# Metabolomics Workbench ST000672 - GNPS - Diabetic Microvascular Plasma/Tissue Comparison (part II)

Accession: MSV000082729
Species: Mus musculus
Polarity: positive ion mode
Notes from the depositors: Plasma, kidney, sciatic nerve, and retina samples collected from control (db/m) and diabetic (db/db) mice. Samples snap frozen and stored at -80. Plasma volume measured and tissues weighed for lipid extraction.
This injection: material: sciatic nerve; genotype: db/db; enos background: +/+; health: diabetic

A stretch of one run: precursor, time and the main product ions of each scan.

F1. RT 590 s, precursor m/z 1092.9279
strong (>30%): 1092.9299 1074.9193 666.6356
medium (5-30%): 648.6266 1057.9103 1075.9219 630.6112 427.3059
weak (<5%): 668.6489

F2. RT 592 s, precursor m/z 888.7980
strong (>30%): 888.7909 88.1139
medium (5-30%): 601.5169 184.0735 871.7269
weak (<5%): 603.5327 885.9545 185.0769 575.5004

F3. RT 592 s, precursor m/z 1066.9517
strong (>30%): 640.6216 1048.9080 622.6110
medium (5-30%): 648.6267 666.6357 630.6150 668.6539 620.5950 638.6059
weak (<5%): 650.6415 602.5878

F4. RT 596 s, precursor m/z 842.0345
strong (>30%): 184.0762 573.4805 547.4603 545.4479 523.4702 577.5063 603.5612 575.5052
medium (5-30%): 824.6854 823.7372 575.4830 523.5027 521.4799 88.1134 573.5075 559.4944
weak (<5%): 86.0996

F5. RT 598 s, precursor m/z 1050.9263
strong (>30%): 1050.9180 1032.9102
medium (5-30%): 624.6258 632.6306 606.6154 650.6403 652.6563
weak (<5%): 264.2686 604.5996 614.6202 634.6431

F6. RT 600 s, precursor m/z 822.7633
strong (>30%): 549.4789 577.5089 548.4744 551.4931 550.4901 576.5049 523.4648 524.4738 525.4774
medium (5-30%): 522.4581 547.4714 575.5015 521.4534 605.5376 805.7164 604.5369
weak (<5%): 579.5225 820.1171

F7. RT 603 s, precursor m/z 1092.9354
strong (>30%): 1074.9227 1092.9297
medium (5-30%): 912.8677 630.6162 648.6298
weak (<5%): 264.2681

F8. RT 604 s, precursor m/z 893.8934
strong (>30%): 88.1136
medium (5-30%): 89.1167 890.9859 116.1459 576.4944 878.7144
weak (<5%): 578.5190 90.1199 594.5159 890.8093 575.5010

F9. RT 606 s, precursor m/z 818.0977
strong (>30%): 184.0736 633.5983
medium (5-30%): 185.0766 561.4944 545.4568 125.0036 676.6218 600.4793 782.6684 86.0976
weak (<5%): 392.2916

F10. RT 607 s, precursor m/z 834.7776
strong (>30%): 575.5020 561.4866 563.5028 537.4857 535.4711 549.4866
medium (5-30%): 589.5199 547.4684 577.5204 603.5375
weak (<5%): 817.7229

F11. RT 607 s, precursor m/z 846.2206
strong (>30%): 575.5018 573.4861 549.4866 547.4717 601.5173
medium (5-30%): 829.7268 263.2376 577.5156
weak (<5%): 811.7146 844.0469 551.5038

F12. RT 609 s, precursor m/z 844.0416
strong (>30%): 184.0723
medium (5-30%): 825.7407 826.6879 659.5959
weak (<5%): 86.0929
